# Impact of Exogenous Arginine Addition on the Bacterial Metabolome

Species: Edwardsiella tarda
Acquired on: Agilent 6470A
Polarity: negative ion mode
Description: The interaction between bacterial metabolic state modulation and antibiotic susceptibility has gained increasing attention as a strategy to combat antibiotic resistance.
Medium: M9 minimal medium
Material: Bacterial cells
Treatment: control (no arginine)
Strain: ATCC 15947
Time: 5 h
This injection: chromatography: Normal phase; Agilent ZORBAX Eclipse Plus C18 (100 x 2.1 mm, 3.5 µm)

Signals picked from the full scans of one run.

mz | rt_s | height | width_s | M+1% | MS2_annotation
503.2387 | 587 | 1.5e8 | 20 | - |
871.5119 | 587 | 1.1e8 | 6 | - | C42H81O14P2-
873.5176 | 587 | 1.4e7 | 7 | 24 |
535.1757 | 587 | 7.9e6 | 6 | 30 |
185.0209 | 587 | 7.3e6 | 14 | - |
269.2390 | 588 | 8.8e6 | 13 | - |
872.5150 | 589 | 5.1e7 | 6 | - |
893.4939 | 589 | 1.7e7 | 7 | 41 |
505.2434 | 589 | 7.5e6 | 20 | 18 |
435.2517 | 589 | 5.4e9 | 14 | 20 | C21H40O7P-
108.8152 | 589 | 2.5e7 | 13 | - |
109.0659 | 589 | 5.4e6 | 13 | - |
109.0636 | 590 | 1.2e7 | 14 | - |
267.2330 | 590 | 4.7e8 | 14 | 21 |
112.9842 | 590 | 3.5e7 | 2 | - |
432.5631 | 590 | 5.5e6 | 9 | - |
437.9652 | 590 | 5.4e6 | 10 | - |
108.8128 | 591 | 5.9e7 | 17 | - |
435.2061 | 591 | 1.6e7 | 10 | - |
435.3070 | 591 | 1.3e7 | 6 | 18 |
435.1869 | 591 | 1.1e7 | 4 | - |
375.2744 | 592 | 6.4e7 | 4 | 21 |
435.2171 | 592 | 3.6e7 | 15 | - |
131.9430 | 592 | 1.0e7 | 46 | - |
365.2456 | 592 | 9.5e6 | 4 | 20 |
115.9195 | 592 | 1.0e8 | 83 | - |
130.9430 | 592 | 9.3e7 | 58 | - |
132.9221 | 592 | 2.8e7 | 23 | - |
116.9195 | 592 | 1.1e7 | 46 | - |
435.4061 | 592 | 7.9e6 | 7 | - |
436.0930 | 592 | 6.0e6 | 5 | 88 |
100.9323 | 593 | 2.7e7 | 27 | - |
110.9743 | 593 | 1.9e7 | 11 | - |
117.9272 | 593 | 6.0e6 | 9 | - |
435.1762 | 593 | 5.2e6 | 8 | - |
985.6269 | 593 | 5.3e6 | 3 | 41 |
492.3104 | 594 | 6.6e8 | 5 | 31 |
295.2635 | 594 | 3.5e7 | 4 | 23 |
435.2882 | 594 | 3.4e7 | 5 | - |
928.5695 | 594 | 2.8e7 | 5 | 53 |
560.2966 | 594 | 2.3e7 | 5 | 28 |
123.0773 | 594 | 7.0e6 | 5 | - |
506.3224 | 595 | 7.5e6 | 4 | 29 |
654.3625 | 595 | 1.0e7 | 5 | 41 |
435.4291 | 596 | 1.4e7 | 3 | - |
480.3083 | 599 | 2.1e7 | 4 | 27 |
435.2376 | 600 | 5.1e7 | 1 | - |
112.9843 | 602 | 5.2e7 | 14 | - |
491.2385 | 604 | 2.0e7 | 4 | - |
105.8128 | 604 | 5.1e6 | 5 | - |
423.2527 | 605 | 4.7e8 | 5 | 25 |
255.2325 | 605 | 5.5e7 | 5 | 19 |
916.5694 | 605 | 6.9e6 | 4 | 51 |
560.2964 | 606 | 3.5e7 | 6 | 27 |
435.2879 | 606 | 2.6e7 | 6 | - |
295.2635 | 606 | 2.2e7 | 5 | 21 |
859.5120 | 606 | 1.1e7 | 5 | 50 |
492.5119 | 606 | 6.5e6 | 4 | 30 |
493.3325 | 606 | 5.5e6 | 4 | - |
123.0802 | 606 | 5.2e6 | 4 | - |
492.3096 | 606 | 1.0e9 | 5 | 31 |
985.6275 | 606 | 1.6e7 | 4 | 55 |
123.0774 | 606 | 1.2e7 | 5 | - |
928.5699 | 607 | 4.9e7 | 5 | 52 |
435.4270 | 607 | 1.7e7 | 6 | 19 |
535.1757 | 607 | 6.2e6 | 9 | 29 |
950.5508 | 607 | 5.8e6 | 6 | 45 |
100.9322 | 607 | 2.1e7 | 3 | - |
132.9221 | 608 | 2.0e7 | 10 | - |
437.9779 | 608 | 1.0e7 | 4 | - |
432.5490 | 608 | 1.0e7 | 8 | - |
435.2377 | 608 | 6.6e7 | 5 | - |
871.5120 | 609 | 4.8e7 | 10 | 46 |
506.3238 | 609 | 1.5e7 | 5 | 26 |
435.0839 | 609 | 2.6e7 | 4 | 20 |
435.2882 | 610 | 2.6e7 | 4 | - |
435.4107 | 611 | 1.6e7 | 5 | 21 |
504.2420 | 611 | 3.6e7 | 21 | - |
100.9322 | 611 | 2.0e7 | 3 | - |
893.4941 | 611 | 1.4e7 | 13 | 47 |
435.0971 | 611 | 8.8e6 | 4 | - |
480.3083 | 611 | 4.0e7 | 4 | 27 |
435.3072 | 611 | 8.6e6 | 10 | 17 |
639.2141 | 614 | 1.2e7 | 18 | 26 |
572.2299 | 614 | 6.7e6 | 23 | - |
707.2020 | 614 | 5.4e6 | 16 | 27 |
432.5522 | 615 | 8.9e6 | 2 | - |
117.9272 | 615 | 5.2e6 | 2 | - |
571.2259 | 617 | 2.4e7 | 24 | - |
435.0919 | 617 | 1.2e7 | 2 | - |
437.9816 | 618 | 5.3e6 | 4 | - |
432.5466 | 618 | 5.1e6 | 4 | - |
509.2876 | 619 | 1.3e7 | 16 | 26 |
335.2198 | 619 | 1.5e7 | 4 | 20 |
132.9221 | 621 | 1.9e7 | 6 | - |
435.4093 | 621 | 8.0e6 | 7 | 21 |
435.4272 | 622 | 7.5e6 | 4 | 18 |
323.2200 | 625 | 3.6e7 | 5 | 17 | C17H32NaO4-
255.2329 | 625 | 7.1e7 | 5 | 17 |
355.1575 | 625 | 7.3e6 | 5 | 22 |
391.2076 | 625 | 5.7e6 | 5 | 23 |
459.1944 | 625 | 5.3e6 | 5 | 22 |
403.3064 | 633 | 3.9e7 | 5 | 24 |
423.2526 | 634 | 1.8e8 | 15 | 25 |
463.2460 | 634 | 6.6e6 | 14 | - |
144.9222 | 636 | 7.0e6 | 15 | - |
491.2387 | 636 | 2.0e7 | 13 | - |
281.2483 | 639 | 1.3e7 | 13 | 18 |
115.9195 | 643 | 1.8e8 | 7 | - |
449.2683 | 643 | 8.8e7 | 14 | 26 | C22H42O7P-
100.9325 | 643 | 4.5e7 | 8 | - |
116.9197 | 643 | 2.2e7 | 6 | 8 |
113.9250 | 643 | 8.3e6 | 8 | - |
457.2256 | 643 | 8.0e6 | 5 | 33 |
101.9324 | 643 | 6.7e6 | 7 | 6 |
132.9411 | 643 | 5.6e6 | 8 | - |
117.9177 | 643 | 5.5e6 | 8 | - |
403.3073 | 643 | 1.1e8 | 5 | 26 |
393.2775 | 643 | 1.0e7 | 5 | 22 |
133.9222 | 643 | 5.3e6 | 8 | 10 |
132.9222 | 644 | 4.4e7 | 8 | - |
131.9431 | 644 | 2.3e7 | 8 | 8 |
128.9485 | 644 | 9.4e6 | 8 | - |
130.9430 | 645 | 1.9e8 | 7 | 1 |
517.2541 | 645 | 1.1e7 | 14 | 24 | C23H43NaO9P-
112.9844 | 648 | 9.3e7 | 37 | - |
492.2727 | 649 | 5.8e6 | 42 | 43 |
112.9844 | 651 | 9.4e7 | 2 | - |
115.9195 | 655 | 6.9e7 | 5 | - |
112.9845 | 658 | 9.7e7 | 9 | - |
520.9096 | 660 | 1.3e7 | 53 | - |
512.2881 | 660 | 6.6e6 | 29 | 57 |
112.9849 | 661 | 9.5e7 | 2 | - |
115.9195 | 663 | 7.5e7 | 8 | - |
316.9480 | 663 | 3.7e7 | 56 | 6 |
248.9605 | 663 | 3.7e7 | 59 | 5 |
473.2825 | 663 | 3.5e7 | 11 | 29 | C28H42O4P-
384.9353 | 663 | 2.4e7 | 54 | - |
452.9224 | 663 | 1.8e7 | 53 | 9 |
656.8853 | 663 | 5.6e6 | 44 | 12 |
588.8975 | 663 | 1.0e7 | 46 | - |
449.2685 | 665 | 9.6e7 | 12 | 27 | C22H42O7P-
517.2543 | 665 | 1.6e7 | 11 | 25 | C23H43NaO9P-
190.9275 | 666 | 5.4e6 | 3 | - |
112.9848 | 667 | 9.9e7 | 2 | - |
180.9722 | 667 | 2.1e7 | 62 | 4 |
609.5575 | 667 | 6.3e6 | 14 | 39 |
695.5041 | 669 | 5.1e6 | 13 | 54 |
295.2637 | 672 | 6.9e6 | 4 | 21 |
116.9198 | 674 | 9.9e6 | 2 | - |
112.9845 | 675 | 9.9e7 | 5 | 3 |
112.9849 | 677 | 9.5e7 | 2 | - |
115.9198 | 677 | 8.2e7 | 7 | - |
283.2645 | 677 | 4.2e7 | 4 | 19 |
351.2515 | 677 | 1.9e7 | 4 | 22 | C19H36NaO4-
419.2387 | 677 | 7.1e6 | 5 | 22 |
487.2260 | 677 | 5.4e6 | 5 | 22 |
523.3043 | 678 | 3.1e7 | 11 | 30 |
112.9849 | 679 | 9.1e7 | 2 | - |
446.9053 | 684 | 1.0e7 | 17 | 9 |
514.8926 | 684 | 7.6e6 | 13 | 9 |
115.9198 | 685 | 8.0e7 | 4 | - |
378.9182 | 687 | 2.1e7 | 24 | 7 |
310.9310 | 690 | 2.6e7 | 35 | 6 |
576.8635 | 690 | 6.2e6 | 21 | 12 |
174.9590 | 692 | 8.9e6 | 27 | - |
440.8885 | 695 | 1.9e7 | 30 | - |
508.8756 | 695 | 1.1e7 | 27 | 10 |
570.8466 | 698 | 8.6e6 | 26 | 12 |
502.8591 | 701 | 9.0e6 | 28 | 9 |
505.2807 | 701 | 5.3e6 | 21 | 52 |
492.2728 | 706 | 5.4e6 | 21 | - |
523.3045 | 709 | 4.2e7 | 8 | 27 |
